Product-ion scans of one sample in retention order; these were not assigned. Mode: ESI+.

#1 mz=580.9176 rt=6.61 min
m_z <- c(117.096, 175.135, 368.356, 447.306)
relInt <- c(56, 29, 100, 29)

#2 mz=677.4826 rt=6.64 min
m_z <- c(677.482)
relInt <- c(100)

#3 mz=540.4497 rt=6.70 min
m_z <- c(89.065, 90.073, 133.091, 134.093, 177.118, 239.149, 256.266, 282.285, 283.175, 327.204)
relInt <- c(64, 7, 100, 10, 44, 8, 7, 15, 7, 69)

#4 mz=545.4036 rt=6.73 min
m_z <- c(119.090, 263.129, 528.473, 529.481, 545.404)
relInt <- c(11, 3, 2, 2, 100)

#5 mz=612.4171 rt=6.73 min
m_z <- c(117.096, 175.137, 255.159, 313.203, 609.344, 612.416)
relInt <- c(3, 2, 1, 1, 1, 100)

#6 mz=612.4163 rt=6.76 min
m_z <- c(117.095, 175.137, 612.417)
relInt <- c(1, 1, 100)

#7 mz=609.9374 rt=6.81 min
m_z <- c(99.088, 117.097)
relInt <- c(83, 100)

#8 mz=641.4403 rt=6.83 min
m_z <- c(117.095, 175.139, 641.439)
relInt <- c(6, 3, 100)

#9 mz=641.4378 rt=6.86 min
m_z <- c(117.096, 175.135, 233.177, 313.198, 371.247, 641.438)
relInt <- c(4, 3, 1, 1, 1, 100)

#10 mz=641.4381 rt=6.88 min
m_z <- c(117.096, 175.137, 176.142, 186.129, 215.168, 233.180, 313.198, 641.438)
relInt <- c(5, 3, 1, 1, 1, 1, 1, 100)

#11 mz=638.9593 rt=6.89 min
m_z <- c(115.078, 117.096, 175.138, 186.129, 233.176, 255.164, 313.200, 331.217, 447.294, 505.345)
relInt <- c(19, 100, 96, 39, 40, 21, 17, 38, 29, 16)

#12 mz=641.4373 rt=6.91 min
m_z <- c(99.088, 117.095, 175.136, 186.128, 233.179, 313.202, 389.254, 447.293, 563.372, 641.439)
relInt <- c(1, 2, 1, 1, 1, 1, 1, 1, 1, 100)

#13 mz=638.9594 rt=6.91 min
m_z <- c(99.087, 117.095, 175.137, 233.177, 255.162, 389.250, 447.297, 505.331, 563.382)
relInt <- c(18, 79, 100, 50, 21, 22, 27, 24, 20)

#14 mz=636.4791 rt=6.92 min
m_z <- c(115.082, 117.096, 175.137, 291.220, 313.202, 389.249, 447.301, 633.409, 633.463)
relInt <- c(20, 100, 47, 29, 33, 23, 20, 22, 35)

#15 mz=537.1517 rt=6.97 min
m_z <- c(223.067, 224.068, 225.047, 281.055, 285.013, 286.011, 299.064, 355.073, 356.074, 357.070)
relInt <- c(58, 18, 37, 20, 73, 17, 57, 100, 37, 23)

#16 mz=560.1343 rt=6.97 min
m_z <- c(223.068, 224.070, 225.065, 226.059, 227.043, 301.062, 356.073, 357.070, 358.068, 560.134)
relInt <- c(11, 11, 15, 11, 9, 19, 12, 20, 26, 100)

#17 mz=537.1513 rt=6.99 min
m_z <- c(223.067, 225.046, 267.002, 285.013, 286.013, 299.064, 300.067, 355.072, 356.076, 357.072)
relInt <- c(59, 34, 17, 65, 18, 57, 22, 100, 31, 18)

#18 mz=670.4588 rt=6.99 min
m_z <- c(117.096, 175.133, 186.131, 283.266, 670.460)
relInt <- c(8, 4, 3, 4, 100)

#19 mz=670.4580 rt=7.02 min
m_z <- c(117.096, 175.139, 186.128, 233.176, 313.202, 389.250, 621.419, 670.459)
relInt <- c(3, 3, 1, 1, 1, 1, 1, 100)

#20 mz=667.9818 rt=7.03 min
m_z <- c(81.035, 117.095, 118.099, 132.109, 157.104, 175.137, 233.179, 291.218, 313.207, 389.255)
relInt <- c(14, 100, 13, 13, 20, 77, 26, 15, 14, 18)

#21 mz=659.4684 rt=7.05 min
m_z <- c(81.037, 99.085, 115.080, 117.096, 157.125, 175.136, 233.180, 291.220, 487.329, 495.266)
relInt <- c(9, 10, 10, 100, 10, 40, 18, 10, 9, 9)

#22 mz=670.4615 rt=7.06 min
m_z <- c(115.081, 117.096, 175.136, 176.140, 233.178, 291.222, 389.256, 429.284, 447.292, 670.458)
relInt <- c(1, 5, 4, 1, 2, 1, 1, 1, 1, 100)

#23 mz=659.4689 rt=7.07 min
m_z <- c(99.088, 115.079, 117.096, 175.137, 233.181, 255.163, 371.242, 389.253, 447.293, 545.373)
relInt <- c(7, 9, 100, 50, 31, 11, 14, 15, 8, 10)

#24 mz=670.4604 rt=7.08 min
m_z <- c(117.097, 157.108, 175.138, 233.177, 255.160, 313.205, 371.241, 389.254, 563.382, 670.460)
relInt <- c(5, 1, 2, 2, 1, 1, 1, 1, 1, 100)

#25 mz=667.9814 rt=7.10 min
m_z <- c(81.037, 99.087, 117.096, 157.110, 175.138, 186.127, 233.179, 313.198, 447.300, 505.331)
relInt <- c(18, 25, 100, 20, 63, 22, 54, 21, 17, 16)

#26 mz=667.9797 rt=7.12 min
m_z <- c(115.091, 117.097, 175.136, 186.128, 233.183, 255.158, 285.016, 311.298, 389.253, 447.293)
relInt <- c(22, 100, 59, 22, 31, 24, 32, 28, 24, 31)

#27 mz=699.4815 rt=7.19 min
m_z <- c(117.096, 175.136, 291.219, 355.075, 699.479)
relInt <- c(2, 3, 1, 2, 100)

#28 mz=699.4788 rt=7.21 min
m_z <- c(115.079, 117.096, 175.137, 186.129, 215.152, 233.180, 313.200, 389.254, 661.442, 699.479)
relInt <- c(2, 4, 3, 1, 1, 3, 1, 1, 1, 100)

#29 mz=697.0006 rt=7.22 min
m_z <- c(117.096, 118.100, 157.108, 175.136, 176.140, 186.127, 233.178, 291.219, 313.198, 331.209)
relInt <- c(100, 17, 20, 69, 20, 39, 44, 22, 16, 17)

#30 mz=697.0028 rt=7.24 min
m_z <- c(99.086, 117.096, 118.100, 175.137, 186.130, 233.179, 371.245, 389.251, 487.324, 679.463)
relInt <- c(14, 100, 21, 81, 20, 27, 16, 17, 14, 15)

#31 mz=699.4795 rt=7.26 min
m_z <- c(81.038, 117.097, 175.137, 186.128, 233.180, 313.200, 371.238, 389.251, 679.454, 699.479)
relInt <- c(1, 5, 3, 1, 2, 1, 1, 1, 1, 100)

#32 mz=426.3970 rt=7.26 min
m_z <- c(121.108, 138.133, 166.127, 184.135, 240.273, 242.288, 243.294, 380.391, 381.395, 408.388)
relInt <- c(10, 47, 41, 35, 20, 100, 22, 27, 11, 26)

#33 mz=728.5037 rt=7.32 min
m_z <- c(117.094, 728.502)
relInt <- c(8, 100)

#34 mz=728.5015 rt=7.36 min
m_z <- c(117.098, 175.137, 186.128, 233.174, 728.499)
relInt <- c(4, 4, 3, 5, 100)

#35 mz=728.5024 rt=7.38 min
m_z <- c(117.095, 175.138, 176.140, 233.180, 255.159, 389.241, 685.435, 728.500)
relInt <- c(4, 8, 2, 2, 2, 2, 2, 100)

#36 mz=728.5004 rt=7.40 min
m_z <- c(117.097, 157.108, 175.137, 186.129, 233.180, 313.201, 389.255, 685.440, 728.501)
relInt <- c(8, 1, 4, 2, 3, 1, 1, 1, 100)

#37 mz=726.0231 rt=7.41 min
m_z <- c(115.080, 117.095, 118.101, 175.137, 186.128, 215.150, 233.178, 273.184, 291.223, 487.326)
relInt <- c(13, 100, 17, 69, 27, 25, 52, 15, 19, 13)

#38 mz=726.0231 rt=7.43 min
m_z <- c(81.038, 117.096, 157.108, 175.137, 186.128, 233.176, 291.217, 313.202, 331.209, 389.255)
relInt <- c(14, 100, 19, 95, 25, 45, 11, 15, 12, 14)

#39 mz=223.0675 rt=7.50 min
m_z <- c(116.975, 151.030, 169.041, 191.004, 207.035, 208.035, 209.015, 210.019, 211.011, 214.991)
relInt <- c(8, 10, 10, 29, 58, 14, 100, 26, 7, 8)

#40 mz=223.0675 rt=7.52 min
m_z <- c(191.006, 196.981, 207.037, 209.016, 210.018)
relInt <- c(30, 25, 42, 100, 26)

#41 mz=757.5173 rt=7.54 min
m_z <- c(115.079, 117.094, 175.136, 233.179, 757.521)
relInt <- c(4, 7, 7, 3, 100)

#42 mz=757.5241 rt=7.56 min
m_z <- c(81.038, 117.095, 175.137, 186.128, 233.175, 389.256, 447.293, 505.334, 757.519)
relInt <- c(1, 6, 3, 3, 2, 2, 2, 2, 100)

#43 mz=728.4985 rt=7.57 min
m_z <- c(115.081, 117.097, 175.134, 233.176, 389.246, 728.499)
relInt <- c(3, 6, 6, 4, 4, 100)

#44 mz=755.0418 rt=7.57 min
m_z <- c(117.096, 157.107, 175.137, 186.129, 215.149, 233.178, 291.220)
relInt <- c(100, 16, 65, 24, 17, 40, 13)

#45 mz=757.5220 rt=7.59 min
m_z <- c(117.095, 175.137, 186.129, 233.180, 255.160, 291.223, 313.200, 389.249, 447.301, 757.521)
relInt <- c(8, 5, 2, 2, 1, 1, 1, 1, 1, 100)

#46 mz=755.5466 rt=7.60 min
m_z <- c(115.080, 117.096, 175.136, 176.140, 186.126, 215.149, 233.177, 291.221, 313.201, 389.256)
relInt <- c(21, 100, 93, 17, 28, 15, 49, 23, 15, 16)

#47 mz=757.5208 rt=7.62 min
m_z <- c(117.095, 118.099, 157.107, 175.138, 186.128, 215.148, 233.179, 389.257, 447.293, 757.520)
relInt <- c(7, 1, 1, 6, 2, 1, 3, 1, 1, 100)

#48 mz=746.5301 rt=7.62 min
m_z <- c(115.081, 117.096, 175.136, 176.141, 233.179, 255.159, 291.226, 313.201, 371.240, 429.288)
relInt <- c(14, 97, 100, 13, 50, 15, 19, 15, 14, 14)

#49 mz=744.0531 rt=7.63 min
m_z <- c(115.080, 117.096, 175.138, 215.149, 233.176, 255.159, 291.224, 313.207, 389.256, 429.284)
relInt <- c(17, 100, 51, 9, 31, 11, 9, 10, 9, 9)

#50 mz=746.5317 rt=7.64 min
m_z <- c(81.036, 117.096, 175.136, 186.130, 233.179, 255.161, 313.200, 371.244, 389.248, 447.296)
relInt <- c(12, 100, 77, 12, 52, 13, 14, 14, 17, 19)

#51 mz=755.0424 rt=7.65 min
m_z <- c(117.096, 175.137, 186.127, 233.179, 244.171, 255.162, 291.220, 313.200, 389.249, 447.295)
relInt <- c(95, 100, 21, 50, 16, 14, 17, 22, 17, 14)

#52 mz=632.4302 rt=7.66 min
m_z <- c(99.085, 157.126, 223.069, 225.052, 299.065, 300.065, 355.074, 356.074, 357.068, 632.431)
relInt <- c(4, 6, 8, 4, 7, 4, 7, 11, 8, 100)

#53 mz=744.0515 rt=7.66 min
m_z <- c(81.038, 99.086, 115.081, 117.096, 119.091, 175.138, 186.130, 233.175, 389.257, 447.299)
relInt <- c(11, 14, 28, 100, 17, 53, 18, 19, 19, 11)

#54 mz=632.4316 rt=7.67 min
m_z <- c(157.128, 223.069, 225.047, 285.012, 299.065, 300.066, 355.070, 356.071, 357.071, 632.431)
relInt <- c(7, 7, 4, 6, 5, 6, 6, 7, 7, 100)

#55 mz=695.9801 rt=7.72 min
m_z <- c(87.050, 117.095, 203.131, 693.472)
relInt <- c(100, 51, 64, 48)

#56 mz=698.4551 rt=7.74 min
m_z <- c(87.050, 117.096, 175.141, 186.127, 233.176, 355.071, 675.444, 675.950, 698.455)
relInt <- c(14, 9, 4, 5, 7, 6, 6, 5, 100)

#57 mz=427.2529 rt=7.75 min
m_z <- c(179.005, 180.984, 195.000, 197.016, 198.994, 213.009, 214.990, 229.005, 265.078, 427.253)
relInt <- c(55, 39, 58, 100, 62, 95, 48, 90, 46, 100)

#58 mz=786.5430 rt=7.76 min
m_z <- c(117.096, 118.099, 175.138, 186.126, 215.150, 233.177, 255.156, 313.204, 737.505, 786.542)
relInt <- c(6, 2, 5, 3, 2, 3, 1, 1, 1, 100)

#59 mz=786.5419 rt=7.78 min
m_z <- c(117.096, 157.108, 175.136, 186.128, 233.179, 291.223, 313.200, 389.248, 737.502, 786.542)
relInt <- c(6, 2, 6, 3, 3, 1, 1, 1, 1, 100)

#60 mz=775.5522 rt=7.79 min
m_z <- c(115.081, 117.096, 175.137, 176.140, 186.127, 233.177, 291.218, 313.202, 371.238, 389.255)
relInt <- c(10, 100, 67, 12, 11, 38, 11, 14, 10, 12)

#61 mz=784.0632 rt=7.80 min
m_z <- c(99.087, 115.081, 117.096, 175.137, 186.129, 215.148, 233.178, 291.218, 313.204, 389.254)
relInt <- c(13, 19, 100, 61, 25, 14, 63, 24, 15, 11)

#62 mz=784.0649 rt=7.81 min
m_z <- c(99.085, 115.081, 117.096, 157.103, 175.136, 186.125, 215.150, 233.177, 291.218, 389.252)
relInt <- c(11, 9, 100, 10, 49, 30, 12, 24, 16, 14)

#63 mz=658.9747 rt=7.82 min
m_z <- c(99.086, 115.081, 117.096, 136.066, 157.125, 158.131, 177.127, 215.167, 371.245, 429.285)
relInt <- c(26, 21, 22, 24, 100, 16, 17, 27, 19, 16)

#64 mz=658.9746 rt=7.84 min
m_z <- c(136.067, 157.126, 233.180, 551.329)
relInt <- c(25, 100, 18, 29)

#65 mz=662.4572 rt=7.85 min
m_z <- c(136.067, 157.128, 495.269, 496.265, 640.927, 659.501, 660.459, 660.948, 662.457)
relInt <- c(8, 10, 8, 5, 5, 5, 9, 8, 100)

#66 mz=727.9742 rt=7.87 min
m_z <- c(87.049, 203.134, 261.176, 685.428, 686.438, 704.466, 704.975, 727.977)
relInt <- c(25, 10, 7, 6, 6, 6, 7, 100)

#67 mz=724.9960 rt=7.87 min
m_z <- c(87.050, 203.134, 551.510, 663.470, 685.434, 686.447, 704.468)
relInt <- c(100, 44, 37, 34, 57, 40, 43)

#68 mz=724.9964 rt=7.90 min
m_z <- c(87.050, 203.130, 496.284, 685.434, 721.490)
relInt <- c(89, 52, 38, 100, 78)

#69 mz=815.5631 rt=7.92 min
m_z <- c(117.096, 175.137, 186.130, 233.176, 815.565)
relInt <- c(8, 6, 8, 4, 100)

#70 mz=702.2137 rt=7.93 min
m_z <- c(223.067, 285.012, 297.084, 299.064, 355.072, 356.072, 357.070, 359.030, 371.104, 429.091)
relInt <- c(50, 27, 15, 54, 100, 32, 17, 43, 29, 24)

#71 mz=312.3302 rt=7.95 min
m_z <- c(102.096, 225.045, 268.300, 270.283, 310.318, 312.329)
relInt <- c(6, 25, 7, 7, 5, 100)

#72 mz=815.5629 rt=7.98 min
m_z <- c(115.080, 117.096, 175.138, 186.129, 215.151, 233.180, 313.198, 429.284, 505.338, 815.563)
relInt <- c(2, 7, 6, 5, 2, 4, 2, 2, 1, 100)

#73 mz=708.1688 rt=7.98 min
m_z <- c(225.064, 300.063, 355.074, 356.071, 357.069, 358.069, 361.030, 706.155, 706.488, 708.170)
relInt <- c(40, 25, 32, 40, 64, 43, 27, 27, 41, 100)

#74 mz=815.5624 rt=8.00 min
m_z <- c(81.038, 117.096, 157.108, 175.137, 186.126, 233.180, 244.169, 313.201, 389.253, 815.563)
relInt <- c(1, 8, 1, 6, 4, 3, 2, 1, 2, 100)

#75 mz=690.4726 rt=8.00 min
m_z <- c(99.087, 157.128, 371.241, 429.293, 686.816, 687.153, 687.449, 690.474)
relInt <- c(1, 9, 1, 2, 1, 2, 3, 100)

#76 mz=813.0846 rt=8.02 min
m_z <- c(117.097, 175.137, 176.139, 186.128, 233.177, 291.219, 313.202, 429.284, 447.295, 621.422)
relInt <- c(100, 84, 13, 31, 44, 21, 13, 12, 14, 15)

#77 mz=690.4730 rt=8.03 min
m_z <- c(157.126, 175.142, 190.906, 295.191, 371.247, 686.800, 687.137, 687.462, 690.473)
relInt <- c(8, 1, 2, 1, 1, 1, 2, 2, 100)

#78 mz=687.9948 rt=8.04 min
m_z <- c(99.085, 117.098, 157.127, 158.131, 190.908, 355.070, 359.032, 429.090, 685.433, 686.441)
relInt <- c(8, 7, 26, 7, 5, 8, 8, 6, 100, 55)

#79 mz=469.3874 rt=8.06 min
m_z <- c(467.372, 469.389)
relInt <- c(3, 100)

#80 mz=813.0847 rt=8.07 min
m_z <- c(81.037, 117.096, 175.138, 186.127, 233.178, 244.166, 291.221, 371.243, 487.323, 813.082)
relInt <- c(24, 75, 100, 39, 62, 19, 43, 21, 20, 21)

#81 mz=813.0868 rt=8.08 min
m_z <- c(115.080, 117.096, 157.110, 175.136, 186.127, 215.148, 233.179, 291.219, 447.293, 563.366)
relInt <- c(37, 100, 18, 79, 34, 22, 48, 20, 21, 18)

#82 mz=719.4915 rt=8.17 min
m_z <- c(99.086, 117.095, 157.127, 190.906, 495.267, 551.327, 607.392, 663.449, 664.456, 719.494)
relInt <- c(5, 5, 10, 4, 7, 6, 10, 9, 4, 100)

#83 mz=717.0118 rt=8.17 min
m_z <- c(157.127)
relInt <- c(100)

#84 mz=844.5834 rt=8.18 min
m_z <- c(117.096, 175.139, 186.130, 233.180, 291.221, 842.102, 844.584)
relInt <- c(11, 7, 4, 7, 5, 3, 100)

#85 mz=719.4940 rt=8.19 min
m_z <- c(99.086, 117.094, 157.128, 371.237, 495.270, 551.329, 607.398, 663.460, 664.462, 719.495)
relInt <- c(4, 2, 9, 2, 5, 6, 6, 4, 2, 100)

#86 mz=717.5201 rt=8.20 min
m_z <- c(99.086, 157.128)
relInt <- c(36, 100)

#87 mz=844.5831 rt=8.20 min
m_z <- c(117.097, 175.137, 186.126, 215.148, 233.176, 244.171, 389.247, 844.585)
relInt <- c(7, 5, 4, 2, 3, 2, 4, 100)

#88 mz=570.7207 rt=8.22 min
m_z <- c(232.117, 570.719)
relInt <- c(4, 100)

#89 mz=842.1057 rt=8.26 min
m_z <- c(117.095, 157.111, 175.137, 186.129, 233.180, 291.224, 371.246, 429.282, 737.501)
relInt <- c(100, 17, 51, 53, 70, 18, 15, 15, 17)

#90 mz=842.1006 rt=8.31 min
m_z <- c(117.095, 175.137, 186.129, 215.151, 233.178, 313.200)
relInt <- c(100, 79, 85, 45, 99, 48)

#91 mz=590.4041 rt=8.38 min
m_z <- c(310.313, 327.336, 587.551, 590.402)
relInt <- c(15, 10, 15, 100)

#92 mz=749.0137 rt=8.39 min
m_z <- c(99.086, 157.125, 709.384, 747.508, 749.020)
relInt <- c(6, 6, 4, 8, 100)

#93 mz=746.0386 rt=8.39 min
m_z <- c(99.088, 157.127, 429.288, 743.525)
relInt <- c(44, 100, 46, 38)

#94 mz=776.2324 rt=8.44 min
m_z <- c(223.067, 285.011, 299.064, 300.066, 355.072, 356.072, 357.070, 359.031, 371.104, 429.091)
relInt <- c(42, 30, 61, 16, 100, 31, 24, 48, 44, 27)

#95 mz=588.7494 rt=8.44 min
m_z <- c(115.078, 117.097, 175.137, 207.110, 310.317, 438.288, 558.029, 559.021)
relInt <- c(42, 100, 61, 30, 36, 35, 42, 40)

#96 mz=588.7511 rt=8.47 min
m_z <- c(117.097, 175.137, 558.013, 559.011, 586.043)
relInt <- c(71, 49, 100, 53, 57)

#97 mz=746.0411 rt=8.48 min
m_z <- c(157.128, 709.377)
relInt <- c(100, 65)

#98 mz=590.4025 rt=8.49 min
m_z <- c(117.096, 175.135, 310.315, 505.326, 587.552, 588.398, 588.880, 590.401)
relInt <- c(3, 2, 2, 1, 3, 2, 3, 100)

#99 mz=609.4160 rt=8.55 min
m_z <- c(606.429, 609.415)
relInt <- c(8, 100)

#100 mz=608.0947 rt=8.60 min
m_z <- c(175.137, 605.432)
relInt <- c(55, 100)

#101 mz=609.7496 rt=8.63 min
m_z <- c(117.095, 175.136, 190.909, 233.179, 331.208, 609.747)
relInt <- c(5, 2, 2, 3, 2, 100)

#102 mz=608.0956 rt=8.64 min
m_z <- c(117.097, 175.136, 186.127, 233.177, 313.203, 389.252, 505.337, 605.412, 606.411)
relInt <- c(100, 62, 50, 52, 74, 55, 40, 98, 40)

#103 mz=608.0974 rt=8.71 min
m_z <- c(117.096, 175.137, 186.128, 233.177, 313.203, 389.243, 505.333, 563.378, 605.404, 605.431)
relInt <- c(98, 100, 33, 54, 52, 32, 48, 38, 41, 51)

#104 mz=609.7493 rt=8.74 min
m_z <- c(115.080, 117.097, 175.136, 186.127, 233.176, 291.218, 389.251, 447.290, 563.380, 609.749)
relInt <- c(2, 4, 3, 1, 2, 1, 1, 1, 1, 100)

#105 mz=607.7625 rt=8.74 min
m_z <- c(117.095, 175.137, 233.178, 331.214, 371.241, 389.253, 563.386, 604.416, 605.388, 605.421)
relInt <- c(100, 50, 44, 33, 42, 41, 25, 27, 25, 36)

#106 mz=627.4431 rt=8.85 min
m_z <- c(117.095, 175.140, 223.067, 233.178, 299.066, 355.071, 356.075, 359.031, 624.036, 625.037)
relInt <- c(14, 14, 21, 14, 14, 29, 16, 14, 100, 20)

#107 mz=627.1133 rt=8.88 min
m_z <- c(117.094, 175.137, 223.065, 233.179, 299.067, 355.076, 359.036, 371.104, 371.236, 624.033)
relInt <- c(18, 20, 13, 21, 28, 27, 8, 8, 11, 100)

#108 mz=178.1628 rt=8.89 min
m_z <- c(134.100, 135.107, 148.116, 149.124, 150.129, 178.164)
relInt <- c(6, 5, 11, 100, 7, 37)

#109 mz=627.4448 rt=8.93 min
m_z <- c(81.037, 115.080, 117.096, 175.138, 186.127, 233.177, 299.064, 313.201, 355.074, 624.035)
relInt <- c(21, 21, 70, 59, 19, 46, 28, 21, 37, 100)

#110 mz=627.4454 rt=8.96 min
m_z <- c(117.096, 175.136, 186.128, 223.067, 285.011, 355.073, 389.253, 429.283, 621.417, 624.034)
relInt <- c(100, 67, 34, 28, 18, 18, 27, 18, 22, 69)

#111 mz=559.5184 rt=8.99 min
m_z <- c(80.953, 515.320, 559.519)
relInt <- c(4, 4, 100)

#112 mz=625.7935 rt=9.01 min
m_z <- c(117.097, 175.137, 371.242, 477.988, 540.004, 541.009, 558.016, 622.027, 623.031, 624.033)
relInt <- c(11, 10, 5, 6, 10, 10, 5, 56, 100, 20)

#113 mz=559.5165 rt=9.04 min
m_z <- c(184.893, 557.440, 559.517)
relInt <- c(2, 3, 100)

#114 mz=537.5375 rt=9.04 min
m_z <- c(281.300, 282.282, 283.286, 299.308, 300.308, 537.543)
relInt <- c(12, 100, 24, 26, 5, 5)

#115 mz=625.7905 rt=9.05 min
m_z <- c(117.095, 175.137, 186.128, 233.176, 477.988, 540.005, 541.010, 622.029, 623.032, 624.032)
relInt <- c(16, 11, 6, 6, 6, 11, 10, 57, 100, 15)

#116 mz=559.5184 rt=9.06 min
m_z <- c(515.317, 559.518)
relInt <- c(7, 100)

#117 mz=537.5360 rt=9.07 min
m_z <- c(281.297, 282.283, 283.283, 284.302, 299.308, 300.312, 371.156, 537.538)
relInt <- c(16, 100, 14, 3, 22, 4, 3, 5)

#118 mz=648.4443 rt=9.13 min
m_z <- c(99.085, 117.096, 175.134, 313.201, 467.314, 629.431, 646.426, 646.928, 648.444)
relInt <- c(3, 7, 6, 6, 3, 5, 7, 3, 100)

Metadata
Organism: Staphylococcus aureus
MS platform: maXis
Preparation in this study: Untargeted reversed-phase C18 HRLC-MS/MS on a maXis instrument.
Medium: CA-MHB
Method: RP-C18 untargeted HRLC-MS/MS, maXis
Title: UCSD U01 iARM Set01 COM01 CA-MHB Metabolomics Untargeted RP-C18
